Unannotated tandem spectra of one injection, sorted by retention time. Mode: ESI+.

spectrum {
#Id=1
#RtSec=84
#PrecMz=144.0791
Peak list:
84.9599  4
91.0478  4
98.0954  6
99.0483  8
107.0248  8
109.0301  5
110.0090  5
115.0576  8
116.0302  5
117.0697  5
144.0798  100
}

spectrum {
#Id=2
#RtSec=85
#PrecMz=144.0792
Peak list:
102.9626  5
102.9990  6
115.0503  7
118.0476  5
118.0667  5
123.0412  5
144.0790  100
}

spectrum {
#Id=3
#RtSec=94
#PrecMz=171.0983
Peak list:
107.0444  7
125.0989  6
162.0052  3
167.0006  10
171.0983  100
}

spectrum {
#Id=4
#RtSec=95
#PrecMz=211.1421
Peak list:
84.9534  7
126.0529  6
130.0912  6
137.0715  6
137.1066  7
138.0898  7
148.9679  6
154.0737  6
170.0457  7
177.0561  10
183.1474  6
193.0262  6
197.9909  6
211.1419  100
}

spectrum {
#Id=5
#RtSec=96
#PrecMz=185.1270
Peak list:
81.0676  7
86.0943  42
90.9477  13
103.9483  8
112.1174  17
114.0933  21
114.9417  10
140.1040  30
141.1090  8
143.1080  8
148.9616  7
157.1001  9
157.1269  25
185.1259  100
}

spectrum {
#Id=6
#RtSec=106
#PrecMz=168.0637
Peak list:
84.0434  4
84.9557  5
93.0319  9
110.9720  8
112.0420  10
113.9995  4
121.9903  9
126.0541  100
127.0911  11
139.1194  7
151.0968  8
153.0928  5
168.0645  22
}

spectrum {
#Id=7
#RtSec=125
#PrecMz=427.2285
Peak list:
84.0398  17
86.0585  63
120.0774  27
129.1023  17
136.0778  24
143.0800  55
155.0808  20
171.0690  23
197.1270  17
284.1555  18
363.1975  100
363.7043  46
367.1870  42
425.2252  32
}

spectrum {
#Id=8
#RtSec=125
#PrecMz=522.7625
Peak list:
84.0805  27
86.0947  88
127.0835  26
129.1014  27
131.1155  33
148.0595  16
235.0937  26
240.1319  29
242.1496  15
332.1425  100
333.1504  14
356.1808  19
356.6896  21
522.7672  14
}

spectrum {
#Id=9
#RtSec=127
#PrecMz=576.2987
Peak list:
110.0689  32
155.0886  27
217.1142  40
229.1529  31
235.1183  22
266.1227  36
314.1692  100
315.1683  17
350.1328  16
376.1902  19
419.7167  40
420.2203  18
573.3115  16
576.2952  51
}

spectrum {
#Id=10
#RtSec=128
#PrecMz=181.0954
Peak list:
84.0432  3
95.0656  1
109.0734  1
113.9584  1
114.0527  1
125.0688  16
126.0700  1
137.0356  1
141.0299  1
141.9560  1
153.1006  2
160.0240  1
166.0655  1
181.0948  100
}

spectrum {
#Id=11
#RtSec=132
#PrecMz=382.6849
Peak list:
84.0430  18
84.0791  21
102.0535  19
110.0692  14
120.0794  15
147.1111  20
167.0792  50
185.0907  17
195.0753  30
196.0579  37
217.1298  24
244.1640  100
259.0741  31
341.6807  31
}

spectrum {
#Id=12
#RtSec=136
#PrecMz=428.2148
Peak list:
84.0427  31
84.0784  19
86.0944  51
101.0691  22
110.0698  69
136.0745  25
155.0913  18
183.1478  27
217.1159  46
269.1050  49
314.1657  25
324.6555  20
380.1686  100
380.6702  29
}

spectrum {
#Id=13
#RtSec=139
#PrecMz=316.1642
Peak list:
104.0518  15
112.0850  20
120.0793  12
129.1014  10
183.1228  17
188.0932  27
200.1489  19
202.0899  10
213.0862  17
227.1113  11
229.1530  35
255.1094  9
272.1347  100
273.1351  13
}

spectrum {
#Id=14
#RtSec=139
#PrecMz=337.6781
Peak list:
84.0435  12
84.0792  4
86.0949  5
120.0788  8
130.0481  15
136.0742  12
143.1160  87
147.0750  21
171.1118  19
227.1011  15
233.1264  19
244.1276  100
245.1313  13
261.1208  18
}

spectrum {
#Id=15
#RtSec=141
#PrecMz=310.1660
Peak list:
84.0791  15
86.0953  5
104.0513  91
120.0789  10
129.1018  9
130.0854  9
147.1112  13
217.1326  13
226.1553  10
244.1644  100
245.1289  13
245.1628  12
286.1659  11
310.1657  5
}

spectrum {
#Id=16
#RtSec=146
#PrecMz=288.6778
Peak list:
86.0948  38
93.0443  3
95.0576  3
110.0695  91
111.0716  3
116.0687  100
129.1006  3
138.0646  5
178.1333  17
181.1040  3
223.1520  37
224.1570  7
251.1478  50
252.1518  6
}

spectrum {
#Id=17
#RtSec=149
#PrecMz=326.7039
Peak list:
86.0949  47
110.0701  9
120.0772  11
130.0496  16
136.0744  9
147.0746  20
169.1320  29
185.1635  28
197.1288  13
217.1366  13
244.1276  100
245.1253  19
310.2102  10
313.7209  12
}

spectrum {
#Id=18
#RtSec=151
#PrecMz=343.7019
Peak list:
112.0854  26
120.0796  16
127.0857  17
142.0965  25
155.0802  13
156.0934  14
169.1069  30
186.1336  25
197.1021  14
214.1291  41
217.1323  10
229.1537  100
230.1572  9
311.1815  11
}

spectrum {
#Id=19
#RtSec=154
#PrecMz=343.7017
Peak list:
86.0941  35
110.0684  25
112.0855  20
116.0696  25
120.0786  21
127.0846  27
142.0985  46
172.1102  21
183.1502  21
186.1345  35
197.1004  20
214.1251  27
215.1349  20
229.1525  100
}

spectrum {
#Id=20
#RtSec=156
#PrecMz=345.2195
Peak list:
86.0947  38
110.0701  100
116.0687  81
138.0658  7
166.0636  9
178.1320  38
183.1475  5
217.1479  11
223.1535  54
229.1538  62
234.1230  8
251.1485  94
252.1512  17
261.1339  5
}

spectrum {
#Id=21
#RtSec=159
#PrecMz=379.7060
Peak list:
86.0945  18
102.0527  44
118.0843  79
120.0780  37
143.1151  37
171.1118  44
183.1111  17
199.1049  32
217.1327  100
227.1006  45
229.1155  33
245.1273  59
268.1619  50
344.1774  75
}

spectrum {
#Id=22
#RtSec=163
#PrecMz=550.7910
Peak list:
86.0946  6
120.0795  6
136.0738  25
155.0797  17
183.1478  8
213.0854  9
217.1306  12
230.1124  100
231.1118  12
235.1422  18
245.1257  9
263.1393  8
337.2220  12
365.2179  21
}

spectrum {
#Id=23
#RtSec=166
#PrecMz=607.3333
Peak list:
86.0951  11
120.0794  9
136.0737  19
155.0800  17
183.1476  12
185.1627  14
213.0848  10
213.1577  9
217.1316  10
230.1118  100
231.1136  13
337.2201  10
365.2153  10
594.3216  8
}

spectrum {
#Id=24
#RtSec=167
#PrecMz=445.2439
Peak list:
120.0788  12
127.0848  13
136.0743  100
155.0799  17
217.1313  27
229.1533  64
235.1428  66
236.1478  9
245.1264  20
263.1385  23
286.1735  18
383.2276  59
384.2301  10
399.2014  31
}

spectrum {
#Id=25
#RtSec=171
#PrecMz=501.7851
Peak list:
86.0948  60
120.0797  26
136.0739  53
155.0795  17
185.1636  63
213.1574  43
217.1324  20
229.1532  100
230.1583  14
245.1254  18
286.1739  27
383.2264  66
384.2300  20
399.2001  37
}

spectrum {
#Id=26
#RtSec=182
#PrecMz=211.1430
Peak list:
86.0959  15
107.0844  9
114.0857  6
116.0923  6
126.0713  8
127.0851  5
130.0830  7
138.1293  15
142.0244  8
151.0929  5
163.1142  9
185.1068  6
201.0188  7
211.1409  100
}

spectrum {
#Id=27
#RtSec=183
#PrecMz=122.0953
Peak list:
79.0568  12
80.9295  10
103.0572  23
105.0679  100
106.0721  9
109.9420  5
111.9648  8
122.0945  29
}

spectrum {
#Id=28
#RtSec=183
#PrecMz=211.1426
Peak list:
86.0955  12
98.0575  3
121.0786  3
137.0062  3
138.1243  7
142.0930  3
150.0513  3
154.0750  4
155.0614  3
169.1654  3
183.1458  4
188.1316  3
192.1379  3
211.1415  100
}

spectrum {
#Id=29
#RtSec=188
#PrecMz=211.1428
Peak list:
81.0662  3
86.0948  16
97.0342  3
98.0598  7
114.0891  11
138.1276  3
140.0528  2
151.0586  2
154.0715  5
167.1418  3
183.1447  6
194.1221  3
195.1394  3
211.1409  100
}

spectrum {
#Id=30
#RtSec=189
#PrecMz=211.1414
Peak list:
86.0947  10
98.0562  11
114.0833  4
125.0006  4
130.9956  6
138.1272  5
139.0385  4
153.0585  6
154.0710  7
155.1519  9
163.0054  4
166.1667  4
185.1573  5
211.1431  100
}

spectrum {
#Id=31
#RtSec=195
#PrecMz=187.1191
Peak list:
97.1008  7
109.0991  7
112.0757  8
113.9638  6
115.1110  6
119.0119  7
157.0745  7
158.0003  10
163.1116  8
170.0747  14
170.1272  6
182.0822  5
185.1270  6
187.1179  100
}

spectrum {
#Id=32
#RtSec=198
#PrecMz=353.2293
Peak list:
87.0462  8
123.0776  9
129.0991  10
159.0031  8
173.0797  8
182.1350  8
217.1030  8
231.1503  9
263.0554  9
318.2010  8
331.1060  12
335.2118  12
338.1094  10
353.2342  100
}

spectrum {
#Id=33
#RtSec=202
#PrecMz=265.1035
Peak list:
80.0462  6
111.1188  7
133.0611  22
149.1364  8
153.0524  7
162.0890  7
191.1546  7
199.1023  8
215.1105  11
219.0664  7
225.0436  7
238.1770  8
243.0504  8
265.1018  100
}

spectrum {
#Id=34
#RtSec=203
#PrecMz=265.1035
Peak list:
134.9733  5
159.1162  5
169.0977  4
184.1029  5
204.1288  6
215.1177  9
216.1281  6
222.0394  5
224.1242  16
233.1267  11
240.0759  5
242.1411  5
249.0972  5
265.1042  100
}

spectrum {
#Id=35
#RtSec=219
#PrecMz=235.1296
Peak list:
106.9629  5
107.0012  9
110.9733  13
115.0737  16
132.9931  9
153.0859  6
178.1220  7
181.1202  6
185.1200  11
186.1108  11
211.9830  11
219.1738  9
225.1161  6
235.1272  100
}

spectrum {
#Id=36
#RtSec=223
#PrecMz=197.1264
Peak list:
90.9445  11
93.0191  12
102.9664  10
110.0383  10
124.1131  13
150.0269  15
153.0734  14
154.0769  9
155.0762  16
168.0115  11
169.1337  19
176.0727  11
181.1477  8
197.1280  100
}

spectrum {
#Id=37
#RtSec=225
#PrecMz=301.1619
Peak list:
85.0663  10
113.0595  100
117.9972  9
160.9238  8
169.0386  12
181.0953  7
184.1315  7
187.1527  9
192.0761  9
195.9748  7
200.1258  7
201.0065  9
204.0409  10
256.0702  6
}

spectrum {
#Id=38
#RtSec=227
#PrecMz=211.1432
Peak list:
84.9596  5
86.0941  12
98.0532  9
128.9786  6
149.0084  8
154.0751  14
154.9904  6
155.1504  4
165.1326  4
165.9944  4
169.0072  5
183.1508  11
204.9858  4
211.1410  100
}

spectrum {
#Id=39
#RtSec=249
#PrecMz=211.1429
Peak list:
80.9479  4
86.0944  10
114.0893  8
119.0829  5
123.0909  4
128.0217  4
155.1531  5
166.1225  4
183.1525  10
185.1613  5
194.1179  3
200.9468  3
211.1402  100
}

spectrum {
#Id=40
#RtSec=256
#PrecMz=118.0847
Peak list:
104.9410  9
115.5342  12
118.0844  100
}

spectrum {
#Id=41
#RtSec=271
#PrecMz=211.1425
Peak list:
86.0950  11
97.0641  5
101.9826  3
125.9857  7
126.1243  5
127.0732  6
138.1264  4
154.0730  5
166.1222  4
167.0200  5
168.1342  4
183.1528  11
185.1656  4
211.1415  100
}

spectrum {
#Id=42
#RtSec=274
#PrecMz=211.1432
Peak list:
82.9419  10
86.0990  11
86.1235  14
98.0643  13
109.0986  6
111.0572  6
114.0936  8
125.9908  10
129.1193  9
153.0839  9
155.1536  10
170.9957  9
193.0363  7
211.1410  100
}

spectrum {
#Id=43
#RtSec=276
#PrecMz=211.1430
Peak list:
86.0942  32
114.0897  7
129.9400  4
141.1015  5
151.1173  4
153.0529  5
154.0730  6
154.9927  5
156.0655  5
170.9662  4
183.1437  10
188.1236  4
194.1193  4
211.1413  100
}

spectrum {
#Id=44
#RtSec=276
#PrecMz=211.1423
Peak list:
86.0947  9
89.0263  4
98.0601  8
113.0332  3
114.0464  4
138.1114  5
155.1441  7
168.9789  5
170.9573  4
171.9868  5
172.1105  4
183.1486  8
193.0827  6
211.1412  100
}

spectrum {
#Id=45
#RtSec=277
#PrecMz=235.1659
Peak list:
151.9383  10
152.9149  10
163.0460  8
166.0831  13
169.9466  8
175.0251  11
179.1074  37
197.1219  14
200.0274  15
209.0613  13
211.0048  13
215.0542  11
219.1390  14
235.1655  100
}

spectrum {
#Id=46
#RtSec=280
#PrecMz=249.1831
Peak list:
84.9624  11
130.0627  7
131.9718  6
133.0641  14
137.0586  7
143.9897  5
146.9890  8
175.0901  6
192.0622  7
193.1116  17
208.0840  10
219.0756  9
241.0339  6
249.1812  100
}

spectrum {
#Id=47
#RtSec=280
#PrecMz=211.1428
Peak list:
81.0359  8
84.9588  5
86.0942  15
94.0629  8
113.9656  6
114.0925  7
124.0092  9
133.0647  7
151.0395  6
154.0731  10
183.1549  14
192.1214  8
208.0785  6
211.1413  100
}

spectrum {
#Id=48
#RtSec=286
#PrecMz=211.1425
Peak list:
84.9572  6
86.0924  7
98.0602  15
98.0918  8
115.0913  7
138.1281  10
154.0866  5
154.9977  7
186.2006  6
189.0441  5
211.1416  100
}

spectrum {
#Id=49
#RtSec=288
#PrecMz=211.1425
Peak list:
86.0941  7
98.0612  10
114.0898  21
118.0645  6
166.1143  7
171.1086  7
181.0105  7
183.1305  6
186.0202  11
186.9600  6
211.1414  100
}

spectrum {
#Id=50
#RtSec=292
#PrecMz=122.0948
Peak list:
84.9595  11
100.9395  5
105.0693  100
107.0065  13
107.0358  6
116.0272  9
122.0930  25
}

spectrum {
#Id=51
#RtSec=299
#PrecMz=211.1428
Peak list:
86.0931  17
123.9990  8
125.1058  9
153.0023  10
154.0763  9
177.0213  9
178.9794  11
183.1381  9
186.9630  9
186.9943  9
192.0997  8
198.0860  10
199.0810  8
211.1404  100
}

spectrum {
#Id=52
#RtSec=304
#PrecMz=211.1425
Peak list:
86.0947  19
114.0497  5
114.0894  5
121.0672  7
151.0000  4
154.0637  6
155.1521  3
178.1116  4
183.1481  11
185.1569  6
211.1414  100
}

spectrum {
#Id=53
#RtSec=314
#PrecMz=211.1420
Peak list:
83.0660  4
86.0565  6
86.0947  10
87.0919  7
93.0720  4
98.0644  5
114.0916  10
131.0010  5
138.1244  10
170.9612  5
181.0670  7
183.1469  9
192.1209  5
211.1427  100
}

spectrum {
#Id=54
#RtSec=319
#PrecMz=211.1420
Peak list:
84.9601  8
86.0996  14
98.0596  18
100.9852  7
114.0971  7
134.9438  9
138.1233  7
145.0492  6
154.0742  8
166.1239  8
182.1948  4
183.1489  18
189.0812  9
211.1438  100
}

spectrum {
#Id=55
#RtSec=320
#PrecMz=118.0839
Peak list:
94.9392  9
118.0854  100
}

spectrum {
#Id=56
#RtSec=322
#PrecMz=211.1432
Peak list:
86.0940  40
87.1006  9
114.0908  12
124.0764  11
126.9712  6
138.1265  5
141.9343  10
154.0715  11
155.1452  7
177.1699  9
183.1451  9
194.1097  5
211.1413  100
}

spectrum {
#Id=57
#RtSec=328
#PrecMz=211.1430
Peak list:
86.0982  41
98.0595  6
133.9107  7
149.0057  9
153.0652  7
155.1304  13
155.1612  8
165.0883  9
166.1170  7
189.0855  7
192.0650  8
200.0732  10
204.9281  8
211.1416  100
}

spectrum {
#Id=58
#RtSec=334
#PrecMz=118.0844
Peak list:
78.9852  8
118.0852  100
}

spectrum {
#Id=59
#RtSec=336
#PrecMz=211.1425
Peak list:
76.9234  12
84.9567  9
86.0935  18
98.0570  17
114.0929  6
148.9416  8
154.0671  8
154.9653  9
155.0754  7
183.1515  5
183.1691  6
188.9878  5
195.0936  6
211.1414  100
}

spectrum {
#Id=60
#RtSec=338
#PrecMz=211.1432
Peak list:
80.9450  6
98.0588  5
114.0908  6
116.9655  6
125.9843  5
137.0683  7
150.0077  4
154.0715  5
168.1351  4
183.1495  12
185.0693  4
185.1697  5
204.9575  5
211.1413  100
}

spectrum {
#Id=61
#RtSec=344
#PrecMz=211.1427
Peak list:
76.9253  7
80.9472  7
86.0941  20
98.0574  17
115.9551  6
116.0573  6
130.9982  11
138.1277  8
153.1240  10
154.0742  13
167.0973  11
171.1096  6
183.1583  7
211.1412  100
}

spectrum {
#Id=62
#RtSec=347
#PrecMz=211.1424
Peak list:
86.0963  17
99.9857  10
114.0896  12
138.1298  11
146.9884  9
150.0954  7
153.1352  9
154.0611  8
155.1516  11
176.9821  9
178.0303  9
183.1564  8
194.1178  8
211.1406  100
}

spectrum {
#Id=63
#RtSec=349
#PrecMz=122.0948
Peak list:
79.0522  6
99.9450  5
105.0675  100
107.0222  10
109.0253  8
122.0936  27
}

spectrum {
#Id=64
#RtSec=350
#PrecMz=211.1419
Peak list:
86.0920  13
118.0606  9
125.0724  6
137.0951  6
138.0759  7
138.1261  6
139.1120  7
140.1401  7
141.1440  6
154.0491  5
155.1104  11
184.0240  6
209.1256  6
211.1440  100
}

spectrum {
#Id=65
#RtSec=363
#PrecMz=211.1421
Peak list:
84.9436  4
84.9605  8
86.0947  33
143.9979  8
183.1453  19
185.1683  8
211.1437  100
}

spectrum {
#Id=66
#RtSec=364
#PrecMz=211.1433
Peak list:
86.0949  17
95.0847  10
98.0569  6
113.0058  7
123.0372  11
136.1283  6
153.1088  7
154.0644  11
156.1676  5
166.1192  7
183.1500  5
185.1699  8
193.1295  6
211.1458  100
}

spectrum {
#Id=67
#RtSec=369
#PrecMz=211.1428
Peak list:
86.0958  17
98.0575  10
138.1199  5
139.0311  4
154.0724  7
162.0031  8
180.0331  8
183.1455  12
190.0018  5
198.1156  9
211.1405  100
}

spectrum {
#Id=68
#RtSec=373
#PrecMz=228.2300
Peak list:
84.0829  17
84.9591  11
97.1005  9
97.9664  14
114.0882  10
147.0805  10
166.9266  11
181.0985  11
185.1090  10
186.9763  9
196.9659  10
199.1838  11
211.0457  17
228.2300  100
}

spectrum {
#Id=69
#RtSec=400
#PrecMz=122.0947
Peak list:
79.0517  10
105.0674  100
106.0721  16
122.0912  15
}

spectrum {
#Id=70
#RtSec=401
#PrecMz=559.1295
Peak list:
75.0425  3
80.9457  3
193.9544  3
267.9991  3
283.0521  3
301.2065  4
303.0573  2
315.0337  2
344.1681  3
346.8887  2
357.0621  2
372.1110  3
373.1065  4
559.1292  100
}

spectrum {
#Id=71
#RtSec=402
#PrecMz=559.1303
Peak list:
207.0509  3
209.0428  4
224.0680  6
225.0433  5
300.0549  6
301.0620  5
304.7861  3
357.0653  8
370.8613  4
371.0788  4
373.0758  4
438.8737  3
526.7452  3
559.1307  100
}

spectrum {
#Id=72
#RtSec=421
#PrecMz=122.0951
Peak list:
95.0454  10
105.0675  100
106.0724  12
122.0932  44
}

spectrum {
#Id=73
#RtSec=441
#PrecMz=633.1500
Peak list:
151.0433  4
169.9785  4
225.0424  11
282.0438  3
287.0074  4
300.0642  4
321.2010  4
356.0673  5
357.0529  5
358.0733  4
371.1054  4
373.0984  8
620.4474  4
633.1465  100
}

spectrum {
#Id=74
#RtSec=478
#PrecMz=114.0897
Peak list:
91.0000  10
99.0054  14
102.0061  8
108.0094  9
109.0066  10
111.0097  8
114.0903  100
}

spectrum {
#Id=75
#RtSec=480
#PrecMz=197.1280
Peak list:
124.1089  10
140.1103  14
154.0710  18
156.1735  8
181.1221  8
197.1252  100
}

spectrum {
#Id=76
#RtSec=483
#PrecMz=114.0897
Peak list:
74.9367  9
89.9998  14
90.9975  14
91.9632  10
114.0891  100
}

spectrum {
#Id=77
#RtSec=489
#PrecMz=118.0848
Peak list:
94.9390  9
115.9644  11
118.0847  100
}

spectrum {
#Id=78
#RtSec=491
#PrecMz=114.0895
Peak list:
81.9960  14
99.0049  15
114.0885  100
}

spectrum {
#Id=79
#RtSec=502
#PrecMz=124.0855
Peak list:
80.0513  4
83.0598  7
106.0716  8
115.9591  6
116.9706  6
124.0860  100
}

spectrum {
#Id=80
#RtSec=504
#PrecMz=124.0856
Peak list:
80.0553  3
106.0733  5
115.9643  3
124.0851  100
}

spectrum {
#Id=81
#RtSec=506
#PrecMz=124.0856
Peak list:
84.0431  7
104.0574  7
124.0854  100
}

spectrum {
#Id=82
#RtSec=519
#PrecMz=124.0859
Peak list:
83.0564  4
101.9485  4
104.0512  5
106.0718  4
124.0849  100
}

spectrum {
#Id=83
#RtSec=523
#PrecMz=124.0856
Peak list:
83.0585  12
106.0762  4
124.0866  100
}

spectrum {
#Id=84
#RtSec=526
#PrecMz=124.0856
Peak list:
92.9448  6
106.0738  5
124.0862  100
}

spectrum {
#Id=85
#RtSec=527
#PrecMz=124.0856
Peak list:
106.0675  5
124.0857  100
}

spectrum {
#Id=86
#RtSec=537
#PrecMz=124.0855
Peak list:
106.0718  6
124.0853  100
}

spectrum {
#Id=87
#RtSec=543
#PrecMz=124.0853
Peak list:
83.0583  8
106.0750  7
124.0854  100
}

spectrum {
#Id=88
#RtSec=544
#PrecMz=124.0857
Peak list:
82.0648  4
83.0604  4
106.0687  3
107.0588  2
112.0378  3
115.9629  3
124.0843  100
}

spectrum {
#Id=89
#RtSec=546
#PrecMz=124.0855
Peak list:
82.0666  3
82.9427  3
83.0589  4
84.0437  2
106.0735  2
116.9715  2
124.0863  100
}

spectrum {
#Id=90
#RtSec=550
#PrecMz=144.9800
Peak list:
98.0573  7
99.0802  8
121.9643  100
122.9665  5
123.9625  9
131.9608  38
144.9801  25
}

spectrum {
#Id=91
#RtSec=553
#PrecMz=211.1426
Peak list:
86.0934  5
91.0491  8
135.0862  6
135.1160  18
136.1156  7
154.0710  8
183.1553  8
211.1405  100
}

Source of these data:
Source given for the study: Homo sapiens
Mass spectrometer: maXis
Study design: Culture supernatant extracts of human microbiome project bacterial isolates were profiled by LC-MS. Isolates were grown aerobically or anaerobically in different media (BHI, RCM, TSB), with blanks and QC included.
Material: culture supernatant
Setting: anaerobic
Strain: Propionibacterium acnes HL063PA2
Medium: reinforced clostridial medium
Method: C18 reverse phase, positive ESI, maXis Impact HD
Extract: SPE, 100% methanol elution
Study: HMP cultures full set
